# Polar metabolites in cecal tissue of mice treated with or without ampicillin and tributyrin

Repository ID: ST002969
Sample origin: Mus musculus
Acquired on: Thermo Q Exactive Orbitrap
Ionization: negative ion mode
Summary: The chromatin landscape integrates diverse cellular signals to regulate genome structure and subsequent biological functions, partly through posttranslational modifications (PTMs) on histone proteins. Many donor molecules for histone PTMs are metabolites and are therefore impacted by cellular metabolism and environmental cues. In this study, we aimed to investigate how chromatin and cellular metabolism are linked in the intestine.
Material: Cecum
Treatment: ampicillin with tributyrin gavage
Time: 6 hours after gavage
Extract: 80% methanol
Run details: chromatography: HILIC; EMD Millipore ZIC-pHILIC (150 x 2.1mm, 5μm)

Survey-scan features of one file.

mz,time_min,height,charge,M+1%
490.094,14.95,2.4e5,1,19
489.099,14.95,5.6e4,-,-
462.020,14.95,5.6e4,-,-
107.036,14.98,1.7e5,-,-
377.053,14.98,5.3e4,-,-
92.026,14.98,4.2e4,-,-
635.144,14.98,4.2e5,1,26
651.117,14.98,1.6e5,1,27
481.101,14.98,5.8e4,-,-
482.108,14.98,4.5e4,-,-
272.089,15.01,1.5e5,-,-
288.065,15.01,1.0e5,-,-
328.058,15.01,7.4e4,-,-
193.035,15.04,3.1e5,-,-
239.077,15.04,1.3e5,-,-
103.004,15.04,9.4e4,-,-
431.091,15.04,5.1e4,-,-
117.056,15.04,4.7e4,-,-
810.246,15.05,1.3e5,1,37
510.121,15.05,4.9e4,-,-
399.095,15.07,1.9e5,1,14
421.079,15.07,8.4e4,-,-
324.093,15.07,7.5e4,-,-
191.056,15.07,6.7e4,-,-
307.114,15.07,4.7e4,-,-
796.227,15.08,1.8e5,1,31
443.122,15.08,4.6e4,1,15
398.099,15.11,5.8e4,-,-
489.143,15.11,7.9e4,1,18
441.106,15.14,3.9e5,1,17
440.110,15.14,9.7e4,-,-
776.211,15.14,6.8e4,1,30
615.126,15.14,5.7e4,1,19
118.051,15.17,1.7e5,-,-
59.014,15.17,1.5e5,-,-
259.057,15.17,5.2e4,-,-
601.131,15.18,2.1e5,1,25
471.116,15.18,1.5e5,1,19
498.104,15.18,6.6e4,1,18
600.134,15.18,6.3e4,-,-
446.075,15.18,5.5e4,-,-
545.154,15.21,3.5e5,1,22
466.101,15.21,2.6e5,1,21
469.126,15.21,9.1e4,1,12
544.157,15.21,8.9e4,-,-
465.105,15.21,6.9e4,-,-
573.128,15.21,6.1e4,1,17
513.127,15.21,5.0e4,1,12
166.018,15.23,3.9e5,-,-
218.067,15.23,3.8e5,1,8
111.009,15.23,3.0e5,-,-
341.109,15.23,2.9e5,1,12
337.078,15.23,5.2e4,-,-
79.957,15.23,4.5e4,-,-
512.144,15.24,1.4e5,1,21
525.125,15.24,8.9e4,-,-
577.127,15.24,4.5e4,1,27
511.147,15.24,4.4e4,-,-
72.995,15.26,2.1e5,-,-
275.089,15.26,7.4e4,-,-
508.112,15.27,2.2e5,1,19
554.155,15.27,2.0e5,-,-
587.164,15.27,1.4e5,1,26
462.070,15.27,1.1e5,1,21
541.122,15.27,1.0e5,1,18
604.174,15.27,8.8e4,-,-
453.104,15.27,7.7e4,1,11
553.157,15.27,5.1e4,-,-
507.115,15.27,5.0e4,-,-
526.122,15.27,4.8e4,-,-
612.160,15.27,4.6e4,-,-
158.046,15.30,3.4e5,-,-
231.062,15.30,2.9e5,1,16
96.046,15.30,2.6e5,-,-
107.036,15.30,2.1e5,-,-
202.036,15.30,1.9e5,-,-
308.099,15.30,1.8e5,-,-
59.014,15.30,1.8e5,-,-
121.030,15.30,1.4e5,-,-
146.104,15.30,1.4e5,-,-
304.115,15.30,1.2e5,-,-
236.023,15.30,8.8e4,-,-
142.015,15.30,8.0e4,-,-
329.112,15.30,6.4e4,-,-
92.026,15.30,5.1e4,-,-
232.083,15.30,5.1e4,-,-
139.004,15.30,5.1e4,-,-
67.019,15.30,4.6e4,-,-
121.052,15.30,4.5e4,-,-
100.041,15.30,4.3e4,-,-
463.138,15.30,8.1e4,1,19
496.148,15.30,8.1e4,-,-
152.060,15.33,4.7e5,-,-
147.043,15.33,3.2e5,-,-
103.999,15.33,2.2e5,-,-
74.025,15.33,1.2e5,-,-
225.007,15.33,1.0e5,-,-
334.126,15.33,8.5e4,-,-
247.094,15.33,7.3e4,-,-
152.002,15.33,6.0e4,-,-
294.993,15.33,5.8e4,-,-
99.045,15.33,5.4e4,-,-
144.067,15.33,5.1e4,-,-
276.018,15.33,4.4e4,-,-
193.024,15.33,4.3e4,-,-
219.051,15.33,4.2e4,-,-
509.040,15.33,1.2e5,1,21
466.124,15.33,4.8e4,1,13
315.081,15.36,2.7e5,1,16
119.035,15.36,1.4e5,-,-
148.033,15.36,1.3e5,-,-
60.009,15.36,1.3e5,-,-
331.055,15.36,9.9e4,-,-
145.051,15.36,9.5e4,-,-
168.027,15.36,6.2e4,-,-
450.106,15.37,6.4e4,1,30
261.073,15.39,3.5e5,-,-
303.018,15.39,1.9e5,-,-
130.023,15.39,1.0e5,-,-
170.046,15.39,8.4e4,-,-
185.057,15.39,6.6e4,-,-
378.073,15.39,6.5e4,-,-
194.997,15.39,5.6e4,-,-
203.067,15.39,5.2e4,-,-
125.900,15.39,4.3e4,-,-
359.062,15.42,1.9e5,1,23
83.014,15.42,1.4e5,-,-
383.100,15.42,1.3e5,1,21
425.111,15.42,1.2e5,1,21
105.019,15.42,1.1e5,-,-
241.047,15.42,6.5e4,-,-
196.000,15.42,6.4e4,-,-
129.056,15.42,6.0e4,-,-
260.089,15.42,5.6e4,-,-
547.112,15.43,1.5e5,1,20
555.155,15.43,1.2e5,1,26
833.282,15.43,7.9e4,1,32
515.143,15.43,5.3e4,-,-
463.036,15.43,4.8e4,1,23
471.080,15.43,4.5e4,1,20
204.051,15.45,3.3e5,1,20
57.034,15.45,3.2e5,-,-
367.105,15.45,2.4e5,1,16
397.079,15.45,1.1e5,-,-
283.030,15.45,7.5e4,-,-
185.007,15.45,7.1e4,-,-
245.033,15.45,6.8e4,-,-
214.033,15.45,6.2e4,-,-
366.109,15.45,6.1e4,-,-
170.997,15.45,6.0e4,-,-
88.012,15.45,4.5e4,-,-
355.067,15.45,4.4e4,-,-
343.091,15.45,4.4e4,-,-
766.226,15.46,2.7e5,1,33
672.198,15.46,2.6e5,1,29
468.129,15.46,2.1e5,1,22
525.035,15.46,1.6e5,1,26
790.230,15.46,1.5e5,1,34
688.171,15.46,9.5e4,1,27
615.155,15.46,8.0e4,-,-
624.146,15.46,7.5e4,1,23
455.121,15.46,4.9e4,-,-
841.231,15.46,4.4e4,1,34
128.010,15.48,4.5e5,-,-
86.025,15.48,4.9e4,-,-
691.212,15.49,3.9e5,1,28
628.177,15.49,3.6e5,1,25
810.246,15.49,1.2e5,1,39
690.215,15.49,1.1e5,-,-
605.174,15.49,8.5e4,1,25
707.207,15.49,7.6e4,-,-
160.061,15.51,3.9e5,1,7
215.033,15.51,9.0e4,-,-
664.231,15.52,1.1e5,1,25
601.140,15.52,1.1e5,-,-
771.242,15.52,1.0e5,1,32
832.229,15.52,8.9e4,1,36
528.162,15.52,8.8e4,-,-
607.136,15.52,8.3e4,-,-
721.186,15.52,5.9e4,1,30
521.099,15.52,5.0e4,-,-
784.273,15.52,4.7e4,1,23
474.146,15.52,4.7e4,-,-
200.056,15.54,1.2e5,-,-
529.158,15.55,3.1e5,1,21
749.217,15.55,1.8e5,1,34
539.139,15.55,1.5e5,1,22
617.156,15.55,1.2e5,1,30
703.175,15.55,1.0e5,-,-
699.221,15.55,8.4e4,1,25
526.172,15.55,7.3e4,1,26
557.080,15.55,6.7e4,-,-
633.129,15.55,6.3e4,1,29
748.220,15.55,4.5e4,-,-
59.014,15.58,1.4e5,-,-
121.052,15.58,5.4e4,-,-
124.040,15.58,5.0e4,-,-
713.200,15.58,3.0e5,1,28
641.210,15.58,1.9e5,1,20
441.106,15.58,1.2e5,1,14
768.240,15.58,5.3e4,1,35
821.226,15.58,4.3e4,1,37
115.004,15.61,3.2e5,-,-
317.055,15.61,1.3e5,-,-
121.030,15.61,1.1e5,-,-
327.093,15.61,6.8e4,-,-
290.099,15.61,6.0e4,-,-
382.101,15.61,5.3e4,-,-
658.182,15.61,1.7e5,1,32
804.219,15.61,8.9e4,-,-
592.156,15.61,8.0e4,1,39
674.155,15.61,7.0e4,-,-
774.190,15.61,6.6e4,1,36
240.051,15.64,3.6e5,1,12
107.036,15.64,2.4e5,-,-
300.049,15.64,1.6e5,-,-
193.050,15.64,1.3e5,-,-
68.014,15.64,9.4e4,-,-
132.057,15.64,9.3e4,-,-
92.026,15.64,8.3e4,-,-
264.072,15.64,6.3e4,-,-
133.027,15.64,5.3e4,-,-
65.998,15.64,5.3e4,-,-
82.030,15.64,5.1e4,-,-
90.010,15.64,5.1e4,-,-
235.003,15.64,4.2e4,-,-
563.183,15.64,3.3e5,1,24
777.177,15.64,1.9e5,1,31
777.209,15.64,1.9e5,1,33
678.210,15.64,1.8e5,1,27
517.177,15.64,1.7e5,1,18
605.194,15.64,5.2e4,1,26
791.222,15.64,4.4e4,-,-
130.051,15.67,2.3e5,1,8
114.020,15.67,2.3e5,-,-
287.050,15.67,1.2e5,-,-
533.106,15.67,4.2e5,1,18
487.100,15.67,2.2e5,1,15
620.138,15.67,8.1e4,1,26
709.205,15.67,4.5e4,1,36
273.038,15.70,2.6e5,1,9
226.036,15.70,8.7e4,-,-
217.035,15.70,6.2e4,-,-
104.035,15.73,2.4e5,-,-
59.014,15.73,1.3e5,-,-
177.040,15.73,1.1e5,-,-
113.024,15.73,5.1e4,-,-
304.044,15.76,8.5e4,-,-
452.135,15.77,1.3e5,1,17
455.152,15.77,4.9e4,1,16
346.055,15.79,6.0e4,-,-
455.085,15.80,2.4e5,1,15
689.192,15.80,6.6e4,1,24
445.052,15.80,4.5e4,1,11
209.030,15.82,4.3e5,1,9
274.104,15.82,1.7e5,1,11
142.051,15.82,8.2e4,-,-
197.003,15.82,6.7e4,-,-
478.091,15.83,1.1e5,1,13
446.119,15.83,8.3e4,1,16
837.229,15.83,7.2e4,1,36
454.089,15.83,5.7e4,-,-
128.010,15.86,4.2e5,-,-
111.009,15.86,4.1e5,-,-
363.033,15.86,3.9e5,1,11
381.044,15.86,1.9e5,1,11
238.994,15.86,1.1e5,-,-
203.067,15.86,6.0e4,-,-
186.041,15.86,4.3e4,-,-
711.221,15.86,1.8e5,1,29
537.017,15.86,4.9e4,-,-
663.049,15.86,4.9e4,1,23
229.012,15.89,1.3e5,-,-
156.030,15.92,4.7e4,-,-
495.043,15.93,2.9e5,1,12
580.048,15.93,4.6e4,1,21
159.030,15.95,1.8e5,1,7
298.024,15.99,4.3e5,1,10
323.029,15.99,3.5e5,1,12
316.034,15.99,1.7e5,-,-
515.056,15.99,8.1e4,1,17
448.004,15.99,7.8e4,1,11
426.022,16.02,4.3e5,1,12
82.041,16.02,3.2e5,-,-
258.038,16.02,1.8e5,-,-
122.025,16.02,1.4e5,-,-
124.007,16.02,1.2e5,-,-
341.004,16.02,8.9e4,-,-
166.015,16.02,8.1e4,-,-
132.057,16.02,7.0e4,-,-
529.118,16.03,2.6e5,1,17
549.133,16.03,7.3e4,1,22
681.140,16.03,5.9e4,1,23
504.078,16.03,4.8e4,1,15
567.142,16.03,4.3e4,-,-
107.036,16.05,1.9e5,-,-
68.014,16.05,8.0e4,-,-
148.052,16.05,5.1e4,-,-
121.052,16.05,4.8e4,-,-
122.036,16.05,4.7e4,-,-
637.059,16.06,1.8e5,1,19
493.027,16.06,1.2e5,1,14
659.041,16.06,6.8e4,1,20
534.065,16.06,5.9e4,1,17
461.078,16.06,5.7e4,1,10
104.035,16.08,2.0e5,-,-
171.041,16.08,1.8e5,-,-
361.018,16.08,1.3e5,-,-
232.010,16.08,1.2e5,-,-
379.028,16.08,5.0e4,-,-
527.102,16.09,4.2e5,1,16
603.159,16.09,4.0e5,1,25
723.202,16.09,1.7e5,1,27
568.140,16.09,1.6e5,1,20
575.128,16.09,1.1e5,1,21
557.117,16.09,1.1e5,-,-
602.163,16.09,1.0e5,-,-
443.047,16.09,9.4e4,1,10
453.070,16.09,7.2e4,1,15
848.094,16.09,6.5e4,1,27
561.148,16.09,5.9e4,1,25
722.206,16.09,4.5e4,-,-
259.013,16.12,4.1e5,-,-
224.023,16.12,2.7e5,1,6
129.039,16.12,1.3e5,-,-
338.989,16.12,1.2e5,-,-
573.112,16.12,1.1e5,1,16
779.177,16.12,4.8e4,1,22
839.093,16.12,4.7e4,1,30
421.064,16.15,1.8e5,-,-
289.995,16.15,6.8e4,-,-
286.003,16.15,5.9e4,-,-
98.974,16.15,4.4e4,-,-
146.028,16.15,4.2e4,-,-
843.136,16.15,2.9e5,1,22
654.083,16.15,1.2e5,1,14
865.118,16.15,1.0e5,1,21
501.031,16.15,1.0e5,1,15
670.057,16.15,6.2e4,1,18
464.081,16.15,5.1e4,1,14
529.061,16.15,4.2e4,1,31
120.981,16.18,4.1e5,-,-
68.050,16.18,1.8e5,-,-
211.025,16.18,6.2e4,-,-
220.988,16.18,5.2e4,-,-
176.936,16.18,4.5e4,-,-
460.086,16.18,7.6e4,-,-
605.117,16.18,6.9e4,-,-
817.109,16.18,5.6e4,1,28
632.072,16.18,5.4e4,-,-
99.009,16.21,4.7e5,-,-
773.120,16.21,8.0e4,1,26
163.040,16.24,5.3e4,-,-
558.077,16.25,2.5e5,1,20
562.084,16.25,1.1e5,1,13
552.145,16.25,1.0e5,1,20
441.069,16.25,7.5e4,1,16
769.111,16.25,6.5e4,-,-
534.093,16.25,5.1e4,-,-
68.051,16.27,2.1e5,-,-
222.008,16.27,1.7e5,-,-
359.062,16.27,1.6e5,1,16
72.995,16.27,1.1e5,-,-
244.993,16.27,5.5e4,-,-
219.978,16.27,5.2e4,-,-
341.109,16.27,4.3e4,-,-
584.067,16.28,4.3e4,-,-
559.132,16.28,4.3e4,1,29
190.018,16.30,3.7e5,-,-
115.044,16.30,3.2e5,-,-
294.083,16.30,3.0e5,-,-
124.007,16.30,1.7e5,-,-
387.114,16.30,1.7e5,-,-
244.000,16.30,1.3e5,-,-
163.025,16.30,7.5e4,-,-
106.041,16.34,4.6e5,1,6
103.040,16.34,2.5e5,-,-
243.027,16.34,1.7e5,-,-
107.036,16.34,1.4e5,-,-
146.028,16.34,7.0e4,-,-
132.057,16.34,5.6e4,-,-
71.054,16.34,4.5e4,-,-
711.221,16.34,4.1e5,1,28
482.128,16.34,2.2e5,-,-
488.059,16.34,7.8e4,1,12
239.034,16.37,9.0e4,-,-
194.025,16.37,7.6e4,-,-
192.023,16.37,6.5e4,-,-
223.046,16.40,2.1e5,-,-
121.030,16.40,1.1e5,-,-
136.052,16.40,4.4e4,-,-
806.235,16.41,1.3e5,1,32
467.091,16.41,1.0e5,1,16
548.184,16.41,4.7e4,-,-
126.031,16.43,2.0e5,-,-
111.009,16.43,1.3e5,-,-
281.031,16.43,1.3e5,-,-
113.055,16.43,5.2e4,-,-
476.086,16.44,4.9e4,1,14
201.052,16.46,5.7e4,-,-
